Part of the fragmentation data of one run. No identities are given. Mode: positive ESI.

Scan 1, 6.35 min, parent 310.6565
strong (>30%): 238.0434 248.0267 266.0367
medium (5-30%): 107.0908 123.0484 145.1064 147.1210 186.0272 202.0205 204.0368 213.1672 220.0305 222.0462 230.0172 239.1857 240.0576 267.0419 284.0473

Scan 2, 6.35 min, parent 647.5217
strong (>30%): 279.2356 297.2454
medium (5-30%): 95.0915 243.2156 261.2249 280.2391 298.2498
weak (<5%): 81.0756 109.1058 121.1067 123.1211 133.1077 135.1217 137.1380 161.1346 173.1333 262.2274 281.2408

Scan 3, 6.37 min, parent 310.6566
strong (>30%): 222.0468 238.0422 248.0276 266.0376
medium (5-30%): 95.0913 107.0901 123.0478 145.1049 184.0113 186.0264 202.0206 204.0387 220.0320 230.0188 239.1794 240.0589 267.0409 284.0463

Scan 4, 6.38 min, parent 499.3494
strong (>30%): 497.3184
medium (5-30%): 333.2418 461.2957 461.7983 497.8111
weak (<5%): 123.0496 131.0748 135.1196 208.0652 257.1982 355.2243 479.3289 496.3177

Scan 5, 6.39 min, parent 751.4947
strong (>30%): 679.4620 680.4657
medium (5-30%): 131.0750 132.0791 681.4659

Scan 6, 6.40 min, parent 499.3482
strong (>30%): 497.3187 499.3412
medium (5-30%): 333.2454 461.2919 479.3115 497.8076
weak (<5%): 89.0653 95.0923 131.0750 133.0857 165.0953 175.1499 184.0776 461.8024 462.2677 480.3158 481.3433 496.3246

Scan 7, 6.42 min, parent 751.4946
strong (>30%): 679.4619 680.4648
medium (5-30%): 131.0739 681.4630

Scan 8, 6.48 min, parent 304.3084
strong (>30%): 91.0595 212.2408
medium (5-30%): 92.0621 213.2439
weak (<5%): 109.1047 137.1049 246.1264

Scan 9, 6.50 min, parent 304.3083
strong (>30%): 91.0596 212.2408
medium (5-30%): 92.0629 213.2437
weak (<5%): 58.0734 109.1042 214.2433

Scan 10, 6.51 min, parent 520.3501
strong (>30%): 184.0772
medium (5-30%): 104.1119 125.0042 185.0798
weak (<5%): 86.1015 105.1146 258.1120 337.2764 502.3289 503.3332

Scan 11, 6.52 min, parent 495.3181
strong (>30%): 165.0935 327.1975 411.2490 493.2816
medium (5-30%): 81.0773 107.0914 109.1051 123.0489 126.0258 179.0751 191.1117 222.1315 284.2404 355.1891 412.2555 479.3478

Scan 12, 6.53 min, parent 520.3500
strong (>30%): 184.0772
medium (5-30%): 86.1015 104.1121 125.0047 185.0805
weak (<5%): 105.1156 258.1121 337.2775 443.2596 502.3331 503.3342 517.3911

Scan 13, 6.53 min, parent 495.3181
strong (>30%): 188.1483 222.1326 335.2141 411.2535 493.3071
medium (5-30%): 86.1017 109.1063 121.1061 131.0812 149.0999 179.0768 184.0786 189.1290 223.1390 327.1984 333.2417 336.2188 462.2661

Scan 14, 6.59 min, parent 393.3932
strong (>30%): 84.0862 123.1212 320.2977
medium (5-30%): 81.0738 85.0898 121.1047 124.1225 140.1458 147.1239 149.0258 151.0433 254.2486 329.2014 347.2107 376.3616

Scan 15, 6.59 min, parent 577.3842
strong (>30%): 141.0224 257.1931 383.3328 384.3377 401.3439
medium (5-30%): 97.0701 109.0700 147.1203 159.0331 203.1472 231.1773 253.1971 271.2069 299.2403 327.2722 365.3230 366.3252 402.3495

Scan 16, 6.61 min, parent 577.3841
strong (>30%): 141.0228 383.3336
medium (5-30%): 97.0702 109.0702 159.0323 177.1324 203.1477 253.1987 257.1929 258.1933 271.2093 299.2395 365.3243 384.3370 401.3437 402.3484
weak (<5%): 161.1002 259.2437

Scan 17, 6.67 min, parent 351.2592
strong (>30%): 123.0486
medium (5-30%): 121.0338 124.0508 137.0635 179.0383 196.0665 305.2524 333.2424 349.2375
weak (<5%): 67.0614 79.0597 93.0764 121.1066 131.0083 151.0428 177.0213 325.2069

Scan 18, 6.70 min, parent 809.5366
strong (>30%): 131.0753 737.5029 738.5070
medium (5-30%): 117.0949 351.2567 483.3102

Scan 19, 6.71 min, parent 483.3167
strong (>30%): 308.2982 481.3308 483.3111
medium (5-30%): 149.1003 175.1158 309.3040 333.2397 397.2747
weak (<5%): 137.1366 173.1377 441.3326

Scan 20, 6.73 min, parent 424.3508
strong (>30%): 85.0332 149.1011 335.1933 353.2028 424.3448
medium (5-30%): 81.0755 122.0327 123.1211 133.1044 147.1199 151.0787 159.1190 165.0947 175.1523 189.1313 189.1658 317.1783 336.1942

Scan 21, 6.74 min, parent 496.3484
strong (>30%): 104.1116 184.0767
medium (5-30%): 86.1016 125.0053
weak (<5%): 109.1059 185.0807 258.1144 313.2735 333.2429 410.2367 423.3228 478.3316 493.2961 494.3011

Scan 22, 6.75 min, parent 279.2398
strong (>30%): 81.0754 95.0910
medium (5-30%): 67.0599 79.0614 83.0914 91.0610 93.0747 105.0750 107.0902 109.1068 117.0751 119.0912 121.1070 131.0884 135.0856 135.1210 145.1066 210.9242

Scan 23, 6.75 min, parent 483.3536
strong (>30%): 308.2975 481.3253
medium (5-30%): 89.0642 149.1017 333.2103 397.2693 423.3228 464.2842

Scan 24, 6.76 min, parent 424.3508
strong (>30%): 85.0341 149.1013
medium (5-30%): 95.0878 119.0918 121.1068 122.0316 133.1044 135.1212 145.1097 147.1203 151.0771 175.1152 189.1316 191.1109 203.1477 317.1805 335.1931 353.2022

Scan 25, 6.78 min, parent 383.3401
strong (>30%): 81.0750 105.0747 107.0899 121.1057 131.0914 133.1058 145.1058 147.1223 157.1055 159.1213 161.1365 173.1373 213.1678 365.3250
medium (5-30%): 93.0747 95.0908 199.1531 281.2295

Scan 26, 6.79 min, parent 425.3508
strong (>30%): 149.1007 322.3145 323.3169
medium (5-30%): 109.1056 123.1204 145.1051 149.1352 189.1317 203.1456 309.2627 310.2649
weak (<5%): 133.1056 147.1225 151.0796 175.1177 355.2625 369.2786 425.3534

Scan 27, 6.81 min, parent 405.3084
strong (>30%): 145.1055 309.2605 355.2663 369.2814
medium (5-30%): 121.1042 147.1199 149.1369 159.1210 161.1357 173.1358 199.1509 201.1674 213.1668 215.1839 227.1834 310.2640 337.2558 356.2681

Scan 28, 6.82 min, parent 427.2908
strong (>30%): 322.3136
medium (5-30%): 149.1008 323.3170
weak (<5%): 121.1054 175.1142 189.1310 324.3203

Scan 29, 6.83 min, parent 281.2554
strong (>30%): 81.0758 83.0913 91.0602 95.0912 97.1069 107.0908 109.1062 119.0899 121.1050 133.1060 135.1212 147.1210
medium (5-30%): 79.0603 93.0748 105.0757 123.1215 149.1371 161.1372

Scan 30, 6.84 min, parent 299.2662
strong (>30%): 81.0754 83.0913 95.0905 107.0907 109.1062 119.0905 121.1059 133.1056 135.1217 147.1212
medium (5-30%): 91.0592 93.0750 97.1063 123.1221 149.1368 161.1371 163.1522 175.1522

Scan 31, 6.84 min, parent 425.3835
strong (>30%): 322.3134
medium (5-30%): 149.1008 323.3174
weak (<5%): 85.0327 95.0893 135.1209 165.0942 175.1142 189.1323 203.1479 309.2617 324.3217 337.2073 355.2205

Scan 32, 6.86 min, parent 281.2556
strong (>30%): 81.0753 83.0915 93.0755 95.0908 97.1066 105.0750 109.1060 119.0912 121.1054 123.1218 133.1056 135.1216 147.1207
medium (5-30%): 79.0598 91.0596 107.0901 149.1369 161.1372

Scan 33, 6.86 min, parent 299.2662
strong (>30%): 81.0757 83.0906 93.0750 95.0906 97.1063 107.0904 109.1057 121.1054 133.1052 135.1210 147.1209
medium (5-30%): 79.0594 105.0747 119.0896 123.1214 149.1370 161.1373 163.1525

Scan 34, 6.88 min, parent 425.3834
strong (>30%): 322.3138
medium (5-30%): 149.1005 323.3162
weak (<5%): 81.0777 93.0759 107.0876 133.1036 135.1225 145.1037 150.1053 159.1198 165.0962 175.1185 189.1331 191.1135 324.3214 337.2087 355.2097

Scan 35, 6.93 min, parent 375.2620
strong (>30%): 151.0799
medium (5-30%): 123.0489 137.0632 149.0633 152.0838 163.0791 177.0965 189.0958 191.1098 205.1266 337.2074
weak (<5%): 95.0916 123.0849 133.1054 175.1523 192.1160 206.1337 351.1929

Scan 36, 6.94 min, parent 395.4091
strong (>30%): 84.0866 123.1213 256.2678
medium (5-30%): 81.0754 95.0910 124.1252 131.0055 133.1049 135.1244 151.0792 167.0386 199.0343 215.0609 322.3134 337.2076 353.1735 355.2173 378.3687

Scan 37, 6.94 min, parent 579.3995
strong (>30%): 141.0220 367.3380 385.3481
medium (5-30%): 135.1217 147.1221 159.0329 161.1373 179.1848 187.1517 189.1678 203.1839 241.1984 255.2146 259.2086 301.2560 368.3431 386.3503 577.3608

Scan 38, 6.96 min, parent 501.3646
strong (>30%): 499.3762 501.3578
medium (5-30%): 498.3311 498.3645 499.3365
weak (<5%): 103.0430 165.0940 348.2945 349.2986 350.2442 415.3156 477.2708 481.3717 499.2600

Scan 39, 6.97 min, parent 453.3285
strong (>30%): 115.0410 137.0655
medium (5-30%): 81.0770 95.0924 109.1069 119.0904 121.1043 123.0520 135.1215 138.0689 149.1005 165.0987 177.0966 179.1117 321.2202 361.2731 450.3719

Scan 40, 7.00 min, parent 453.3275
strong (>30%): 115.0406 133.1070 165.0928
medium (5-30%): 93.0750 95.0888 107.0911 119.0904 135.1217 137.0646 149.1398 161.1363 203.1173 317.2503 357.2812 361.2720

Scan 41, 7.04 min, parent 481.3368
strong (>30%): 481.3308
medium (5-30%): 165.0956 317.2477
weak (<5%): 81.0753 83.0908 104.1127 109.1063 133.1044 135.1229 184.0745 187.0403 205.1268 224.0958 231.1425 241.1044 318.2484 419.1234 479.2733

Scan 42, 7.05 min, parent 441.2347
strong (>30%): 95.0901 133.1051 135.1205 149.0999 165.0979 189.1302
medium (5-30%): 121.1051 147.1200 151.0793 185.1337 187.1503 205.1279 229.1973 231.1391

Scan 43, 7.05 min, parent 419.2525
strong (>30%): 84.0868 123.1215 197.0844
medium (5-30%): 81.0764 95.0893 121.1068 133.1043 135.1219 145.1075 146.9856 147.1213 149.1367 181.0899 219.1059 231.1042 348.3291 399.3267 404.3925

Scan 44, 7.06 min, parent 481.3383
strong (>30%): 109.1051 149.1012 165.0946 187.0398 224.0972 231.1417 317.2464
medium (5-30%): 104.1119 107.0888 137.1345 150.1015 191.1102 203.1089 205.1241 229.1264 425.3461 479.2736 479.3112

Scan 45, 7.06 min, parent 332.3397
strong (>30%): 91.0599 240.2715
medium (5-30%): 92.0633 241.2755
weak (<5%): 119.0922 314.0811

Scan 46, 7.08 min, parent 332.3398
strong (>30%): 91.0592 240.2717
medium (5-30%): 92.0622 241.2745
weak (<5%): 242.2806

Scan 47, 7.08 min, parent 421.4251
strong (>30%): 84.0861 123.1220 348.3276 404.3905
medium (5-30%): 81.0757 95.0915 109.1059 124.1229 140.1490 147.1198 151.1170 159.1232 197.0847 198.0909 282.2809 337.2046 349.3289 371.2949

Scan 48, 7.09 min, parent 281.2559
strong (>30%): 149.0274
medium (5-30%): 81.0758 83.0913 95.0900 107.0907 109.1036 121.0323 133.1061

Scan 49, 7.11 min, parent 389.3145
strong (>30%): 95.0901 107.0906 109.1059 119.0901 121.1057 133.1063 135.1208 147.1212 149.1367 161.1357 201.1684 215.1834 371.2963 372.2993
medium (5-30%): 145.1041 159.1215 163.1517 175.1514

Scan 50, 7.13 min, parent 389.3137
strong (>30%): 95.0912 107.0908 109.1060 119.0907 133.1064 135.1210 147.1207 149.1368 161.1369 215.1818 225.0454 371.2964
medium (5-30%): 121.1067 159.1210 163.1521 175.1520 201.1674 261.1892

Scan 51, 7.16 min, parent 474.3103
strong (>30%): 165.0959 438.2888 438.7928
medium (5-30%): 121.1056 125.1038 131.0734 135.0845 145.1053 149.1001 151.0807 175.1315 259.1420 447.2898

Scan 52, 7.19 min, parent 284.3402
strong (>30%): 282.2551
medium (5-30%): 149.1359 208.8860 225.1958 281.2457

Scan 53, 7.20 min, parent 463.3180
strong (>30%): 151.0797
medium (5-30%): 123.0878 131.0757 152.0835 165.0958 191.1116 205.1249 461.2739

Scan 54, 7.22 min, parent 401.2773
strong (>30%): 151.0799 191.1105
medium (5-30%): 135.1200 152.0830 177.0939 192.1140 205.1277
weak (<5%): 93.0763 95.0904 107.0915 121.1057 123.0863 149.1375 159.1221 177.1332 195.1425 231.1397 383.2677

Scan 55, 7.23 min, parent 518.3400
strong (>30%): 117.0982 121.1048 140.1464 433.2367 482.3150 515.3567 516.3421 516.3851

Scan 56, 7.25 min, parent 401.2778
strong (>30%): 151.0795 191.1101
medium (5-30%): 95.0907 107.0904 133.1084 135.1206 147.1205 152.0830 161.1357 177.0955 195.1406 203.1069 205.1258
weak (<5%): 121.1020 145.1060 149.1353 189.0957 192.1153

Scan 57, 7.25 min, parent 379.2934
strong (>30%): 123.0492
medium (5-30%): 124.0523 137.0653 149.0641 163.0817 333.2839 361.2803
weak (<5%): 151.0824 343.2645 362.2773

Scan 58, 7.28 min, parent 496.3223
strong (>30%): 155.0155 331.1745 447.2670 493.2944 493.3438

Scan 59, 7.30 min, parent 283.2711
strong (>30%): 69.0761 83.0913 93.0752 95.0910 97.0699 97.1064 107.0906 109.1057 111.0850 121.1056 135.1220 139.1165 149.1365 281.2495
medium (5-30%): 81.0757 125.1020 153.1318 163.1526

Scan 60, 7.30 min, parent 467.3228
strong (>30%): 317.2480
medium (5-30%): 151.0804 194.1306 318.2532 465.2951
weak (<5%): 126.0723 149.0996 172.0551 176.1211 193.1214 261.1848 317.1737 319.2588 464.3065 465.2165

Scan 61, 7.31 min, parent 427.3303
strong (>30%): 151.0796 324.3298
medium (5-30%): 135.1212 152.0838 177.0952 191.1109 205.1264 325.3328 339.2227 357.2345
weak (<5%): 109.1060 123.1225 133.1076 165.0937 175.1166 192.1160 206.1302 340.2266

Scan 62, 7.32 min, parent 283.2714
strong (>30%): 69.0765 79.0602 81.0756 83.0913 93.0750 95.0910 97.0704 97.1065 107.0908 109.1059 111.0856 121.1060 135.1213 139.1167 149.1366 163.1528 281.2502
medium (5-30%): 125.1002

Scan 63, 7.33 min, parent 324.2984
strong (>30%): 81.0759 95.0908 109.1058 306.2817
medium (5-30%): 67.0609 79.0600 91.0595 93.0749 105.0751 107.0900 119.0899 121.1065 123.1217 133.1062 135.1229 147.1207 149.1362 307.2680

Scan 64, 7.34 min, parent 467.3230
strong (>30%): 317.2478
medium (5-30%): 149.1004 151.0806 193.1238 194.1329 261.1899 318.2480 465.2999
weak (<5%): 126.0706 153.0880 165.0955 465.2533

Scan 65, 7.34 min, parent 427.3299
strong (>30%): 151.0795 324.3296
medium (5-30%): 152.0835 165.0952 191.1105 205.1254 325.3365 339.2250 357.2315
weak (<5%): 81.0756 109.1045 119.0911 123.0839 123.1217 135.1214 147.1213 149.1376 161.1359

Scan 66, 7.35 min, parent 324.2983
strong (>30%): 81.0754 93.0755 95.0907 109.1059 186.2262 306.2828
medium (5-30%): 62.0671 67.0605 79.0605 91.0591 105.0747 107.0900 121.1059 123.1223 133.1061 147.1210 161.1369 307.2676

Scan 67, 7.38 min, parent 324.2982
strong (>30%): 95.0906 186.2260
medium (5-30%): 67.0609 79.0602 81.0756 83.0910 91.0605 93.0757 107.0904 109.1068 119.0904 121.1061 133.1051 147.1201 184.2094 187.2305 306.2833 307.2689

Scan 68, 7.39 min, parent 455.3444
strong (>30%): 115.0413 363.2902
medium (5-30%): 121.1060 135.1210 159.1171

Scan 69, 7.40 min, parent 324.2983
strong (>30%): 186.2260
medium (5-30%): 67.0617 81.0766 95.0904 109.1065 184.2101 187.2287 306.2802
weak (<5%): 62.0672 85.1060 93.0751 98.0654 105.0755 119.0917 133.1064 147.1214 161.1384 307.2690

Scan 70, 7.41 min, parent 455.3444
strong (>30%): 115.0414
medium (5-30%): 107.0919 119.0885 133.1060 135.1211 159.1210 350.3456 363.2892

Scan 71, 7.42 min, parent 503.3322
strong (>30%): 131.0736 467.3100 467.8154 500.3816 501.3609
medium (5-30%): 103.0829 109.1058 117.0957 122.0319 129.0730 147.1190 149.1377 159.1174 173.1353 175.1397 461.2757 468.3105

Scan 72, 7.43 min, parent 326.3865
strong (>30%): 186.2260
medium (5-30%): 95.0907 184.2110 187.2278
weak (<5%): 81.0756 93.0738 109.1060 119.0920 133.1082 135.1212 306.2865

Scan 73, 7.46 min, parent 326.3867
strong (>30%): 186.2255
medium (5-30%): 81.0755 95.0913 109.1085 184.2099 187.2296
weak (<5%): 67.0609 85.1065 91.0606 93.0747 121.1063 147.1215 306.2842 307.2639 324.3280

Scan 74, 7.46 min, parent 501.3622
strong (>30%): 501.3563
medium (5-30%): 467.3103 499.3761
weak (<5%): 230.1189 467.8125 498.3528

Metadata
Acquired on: impact
Method: LC-MS C18 positive ESI, maXis Impact
Run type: pooled QC
Accession: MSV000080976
